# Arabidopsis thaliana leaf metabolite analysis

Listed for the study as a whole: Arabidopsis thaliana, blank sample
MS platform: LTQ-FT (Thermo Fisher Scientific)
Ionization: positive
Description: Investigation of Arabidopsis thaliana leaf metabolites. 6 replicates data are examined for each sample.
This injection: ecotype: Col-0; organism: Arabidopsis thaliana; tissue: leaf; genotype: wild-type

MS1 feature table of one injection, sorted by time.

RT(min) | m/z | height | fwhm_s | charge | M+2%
44.14 | 810.889 | 6.9e3 | 9 | - | -
44.20 | 1125.631 | 1.0e4 | 8 | - | -
44.22 | 607.266 | 1.0e4 | 5 | - | -
44.23 | 311.996 | 2.2e4 | 4 | - | -
44.23 | 609.264 | 7.6e3 | 7 | - | -
44.26 | 378.038 | 1.2e4 | 6 | - | -
44.29 | 376.041 | 1.8e4 | 20 | - | -
44.32 | 309.004 | 1.6e4 | 11 | - | -
44.34 | 310.000 | 1.8e4 | 27 | - | -
44.34 | 886.516 | 1.6e4 | 9 | - | -
44.36 | 311.001 | 1.3e4 | 41 | - | -
44.37 | 377.041 | 2.2e4 | 15 | - | -
44.40 | 607.265 | 8.7e3 | 4 | - | -
44.40 | 309.993 | 6.6e3 | 15 | - | -
44.46 | 271.188 | 1.3e4 | 36 | - | -
44.51 | 811.920 | 1.1e4 | 5 | - | -
44.52 | 236.184 | 3.1e4 | 12 | - | -
44.57 | 1101.643 | 1.1e4 | 9 | - | -
44.57 | 307.996 | 9.4e3 | 14 | - | -
44.60 | 841.513 | 2.5e4 | 6 | - | -
44.61 | 863.474 | 1.2e4 | 4 | - | -
44.64 | 311.995 | 3.4e4 | 62 | - | -
44.66 | 833.463 | 1.1e4 | 7 | - | -
44.67 | 236.184 | 3.7e4 | 4 | - | -
44.67 | 545.347 | 2.0e4 | 18 | - | -
44.67 | 607.265 | 1.3e4 | 16 | - | -
44.69 | 724.427 | 1.4e4 | 7 | - | -
44.69 | 828.509 | 1.2e4 | 5 | - | -
44.73 | 729.382 | 1.9e4 | 8 | - | -
44.73 | 311.001 | 1.4e4 | 17 | - | -
44.75 | 859.481 | 2.4e4 | 8 | - | -
44.78 | 236.184 | 3.5e4 | 11 | - | -
44.78 | 854.526 | 2.8e4 | 8 | - | -
44.80 | 309.993 | 8.2e3 | 14 | - | -
44.83 | 307.995 | 8.0e3 | 16 | - | -
44.86 | 236.185 | 3.2e4 | 5 | - | -
44.87 | 609.264 | 8.0e3 | 5 | - | -
44.89 | 235.177 | 2.2e4 | 15 | - | -
44.89 | 1125.632 | 1.5e4 | 6 | - | -
44.95 | 311.997 | 7.6e3 | 5 | - | -
44.96 | 377.041 | 1.8e4 | 57 | - | -
44.96 | 309.004 | 1.6e4 | 6 | - | -
44.96 | 837.500 | 7.3e3 | 5 | - | -
45.02 | 271.188 | 1.3e4 | 4 | - | -
45.05 | 236.184 | 3.4e4 | 16 | - | -
45.07 | 378.039 | 1.3e4 | 15 | - | -
45.07 | 1102.643 | 8.7e3 | 6 | - | -
45.11 | 235.184 | 1.1e4 | 5 | - | -
45.14 | 1175.624 | 9.3e3 | 11 | - | -
45.21 | 540.947 | 1.9e4 | 11 | - | -
45.24 | 309.004 | 1.9e4 | 21 | - | -
45.24 | 607.265 | 1.0e4 | 13 | - | -
45.28 | 1253.530 | 2.0e4 | 56 | - | -
45.28 | 811.919 | 1.4e4 | 5 | - | -
45.28 | 1125.631 | 1.1e4 | 22 | - | -
45.31 | 631.420 | 2.2e4 | 6 | - | -
45.33 | 376.042 | 1.2e4 | 16 | - | -
45.36 | 793.473 | 1.6e4 | 6 | - | -
45.42 | 1127.691 | 1.6e4 | 19 | - | -
45.42 | 1254.533 | 1.4e4 | 28 | - | -
45.49 | 873.461 | 1.7e4 | 5 | - | -
45.54 | 1101.644 | 9.9e3 | 6 | - | -
45.62 | 236.184 | 3.2e4 | 5 | - | -
45.68 | 378.039 | 1.2e4 | 10 | - | -
45.74 | 1175.620 | 1.3e4 | 5 | - | -
45.75 | 811.919 | 9.2e3 | 16 | - | -
45.83 | 311.001 | 1.5e4 | 17 | - | -
45.83 | 271.188 | 1.4e4 | 11 | - | -
45.88 | 1127.689 | 1.5e4 | 11 | - | -
45.89 | 236.184 | 3.7e4 | 13 | - | -
45.92 | 905.488 | 2.0e4 | 8 | - | -
45.94 | 833.466 | 1.5e4 | 6 | - | -
45.94 | 378.039 | 1.1e4 | 25 | - | -
45.95 | 891.510 | 1.1e4 | 16 | - | -
45.95 | 875.514 | 1.1e4 | 10 | - | -
45.97 | 877.492 | 2.0e4 | 8 | - | -
46.01 | 540.612 | 1.6e4 | 11 | - | -
46.03 | 308.003 | 1.3e4 | 14 | - | -
46.09 | 377.042 | 1.6e4 | 16 | - | -
46.09 | 607.265 | 1.1e4 | 12 | - | -
46.10 | 309.004 | 1.7e4 | 22 | - | -
46.10 | 379.039 | 1.5e4 | 15 | - | -
46.10 | 416.214 | 1.3e4 | 12 | - | -
46.12 | 271.188 | 1.5e4 | 23 | - | -
46.13 | 793.474 | 1.2e4 | 5 | - | -
46.15 | 900.532 | 1.3e4 | 13 | - | -
46.16 | 905.487 | 3.8e4 | 9 | 1 | -
46.16 | 236.184 | 3.7e4 | 13 | - | -
46.16 | 1127.689 | 1.4e4 | 5 | - | -
46.26 | 877.492 | 1.2e4 | 6 | - | -
46.29 | 1254.533 | 1.1e4 | 7 | - | -
46.29 | 1175.619 | 8.4e3 | 6 | - | -
46.30 | 271.188 | 1.7e4 | 5 | - | -
46.36 | 378.039 | 9.9e3 | 6 | - | -
46.38 | 376.042 | 1.4e4 | 16 | - | -
46.41 | 311.995 | 3.2e4 | 37 | - | -
46.42 | 377.041 | 1.3e4 | 17 | - | -
46.44 | 271.188 | 2.4e4 | 9 | - | -
46.47 | 379.039 | 1.2e4 | 10 | - | -
46.48 | 1127.690 | 1.5e4 | 11 | - | -
46.48 | 311.001 | 1.3e4 | 7 | - | -
46.50 | 609.291 | 1.1e4 | 7 | - | -
46.50 | 1109.661 | 7.9e3 | 17 | - | -
46.56 | 811.919 | 1.2e4 | 5 | - | -
46.59 | 1253.531 | 1.9e4 | 26 | - | -
46.62 | 877.493 | 2.7e4 | 11 | - | -
46.64 | 847.481 | 1.7e4 | 16 | 1 | -
46.68 | 810.500 | 3.3e4 | 14 | 1 | -
46.70 | 378.039 | 1.1e4 | 8 | - | -
46.74 | 236.184 | 3.8e4 | 60 | - | -
46.74 | 380.032 | 2.5e4 | 13 | - | -
46.74 | 308.003 | 1.6e4 | 19 | - | -
46.74 | 311.001 | 1.6e4 | 8 | - | -
46.77 | 900.531 | 1.3e4 | 6 | - | -
46.79 | 905.487 | 2.5e4 | 15 | - | -
46.79 | 875.477 | 2.2e4 | 8 | - | -
46.80 | 236.185 | 1.3e4 | 33 | - | -
46.85 | 307.996 | 7.0e3 | 9 | - | -
46.91 | 379.039 | 1.3e4 | 24 | - | -
46.92 | 609.263 | 1.1e4 | 5 | - | -
46.92 | 1124.767 | 7.0e3 | 6 | - | -
46.96 | 378.039 | 1.0e4 | 5 | - | -
46.97 | 311.995 | 3.5e4 | 63 | - | -
47.03 | 877.492 | 2.3e4 | 7 | - | -
47.03 | 376.042 | 1.1e4 | 17 | - | -
47.06 | 810.500 | 3.8e4 | 8 | - | -
47.09 | 271.188 | 2.1e4 | 36 | - | -
47.12 | 235.183 | 8.4e3 | 5 | - | -
47.14 | 953.431 | 1.6e4 | 8 | - | -
47.14 | 309.993 | 6.0e3 | 5 | - | -
47.15 | 1141.657 | 1.4e4 | 12 | - | -
47.15 | 1254.535 | 9.4e3 | 7 | - | -
47.17 | 271.188 | 1.9e4 | 23 | - | -
47.17 | 905.488 | 1.2e4 | 12 | - | -
47.20 | 376.042 | 1.0e4 | 8 | - | -
47.26 | 847.482 | 2.6e4 | 9 | - | -
47.26 | 1081.610 | 1.1e4 | 5 | - | -
47.26 | 378.039 | 1.1e4 | 13 | - | -
47.27 | 842.522 | 1.1e4 | 6 | - | -
47.32 | 875.476 | 2.4e4 | 10 | - | -
47.34 | 1141.660 | 1.2e4 | 14 | - | -
47.38 | 376.041 | 1.3e4 | 7 | - | -
47.40 | 379.039 | 1.4e4 | 30 | - | -
47.41 | 236.184 | 3.6e4 | 5 | - | -
47.43 | 609.291 | 1.3e4 | 6 | - | -
47.43 | 235.175 | 6.4e3 | 8 | - | -
47.44 | 309.004 | 1.2e4 | 35 | - | -
47.53 | 271.188 | 2.0e4 | 6 | - | -
47.55 | 847.481 | 2.1e4 | 10 | - | -
47.56 | 607.265 | 1.7e4 | 10 | - | -
47.61 | 1081.611 | 1.1e4 | 11 | - | -
47.61 | 1126.730 | 8.5e3 | 9 | - | -
47.65 | 1109.663 | 1.2e4 | 9 | - | -
47.67 | 1253.533 | 1.4e4 | 15 | - | -
47.68 | 875.477 | 1.6e4 | 14 | - | -
47.70 | 843.487 | 3.0e4 | 20 | 1 | -
47.70 | 308.003 | 1.4e4 | 16 | - | -
47.72 | 236.185 | 8.1e3 | 15 | - | -
47.73 | 236.184 | 3.8e4 | 28 | - | -
47.76 | 376.042 | 1.1e4 | 32 | - | -
47.78 | 815.455 | 2.8e4 | 11 | - | -
47.84 | 1141.656 | 1.1e4 | 9 | - | -
47.84 | 377.041 | 1.0e4 | 6 | - | -
47.85 | 609.290 | 1.1e4 | 10 | - | -
47.91 | 775.481 | 1.3e4 | 4 | - | -
47.94 | 1154.491 | 3.4e4 | 13 | - | -
47.96 | 1198.650 | 3.1e4 | 10 | - | -
47.97 | 1197.642 | 2.5e4 | 14 | 2 | -
47.97 | 1119.728 | 2.2e4 | 14 | - | -
48.00 | 613.393 | 2.5e4 | 11 | - | -
48.00 | 1155.491 | 2.0e4 | 11 | - | -
48.02 | 1182.107 | 1.2e4 | 7 | - | -
48.03 | 407.208 | 3.5e4 | 18 | - | -
48.03 | 798.421 | 2.3e4 | 14 | - | -
48.05 | 847.482 | 2.7e4 | 11 | - | -
48.05 | 792.463 | 1.7e4 | 11 | - | -
48.06 | 849.386 | 2.8e4 | 17 | - | -
48.06 | 797.495 | 1.4e4 | 10 | - | -
48.06 | 1123.580 | 1.1e4 | 6 | - | -
48.08 | 860.418 | 2.0e4 | 13 | - | -
48.09 | 793.466 | 1.3e4 | 11 | - | -
48.11 | 236.184 | 3.6e4 | 15 | - | -
48.11 | 875.477 | 3.0e4 | 10 | - | -
48.17 | 235.182 | 3.2e4 | 5 | - | -
48.22 | 271.188 | 2.1e4 | 68 | - | -
48.22 | 1253.531 | 1.2e4 | 4 | - | -
48.29 | 311.995 | 2.7e4 | 41 | - | -
48.29 | 1123.778 | 9.0e3 | 7 | - | -
48.31 | 235.183 | 3.6e4 | 7 | 1 | -
48.31 | 1127.691 | 1.2e4 | 28 | - | -
48.31 | 376.041 | 9.0e3 | 9 | - | -
48.32 | 1141.659 | 1.4e4 | 29 | - | -
48.37 | 844.490 | 2.3e4 | 16 | - | -
48.40 | 610.284 | 3.6e4 | 34 | - | -
48.41 | 235.183 | 3.8e4 | 5 | - | -
48.44 | 378.036 | 3.6e4 | 5 | - | -
48.44 | 235.188 | 7.1e3 | 9 | - | -
48.46 | 310.000 | 1.4e4 | 11 | - | -
48.46 | 1123.567 | 7.3e3 | 11 | - | -
48.47 | 311.001 | 1.2e4 | 13 | - | -
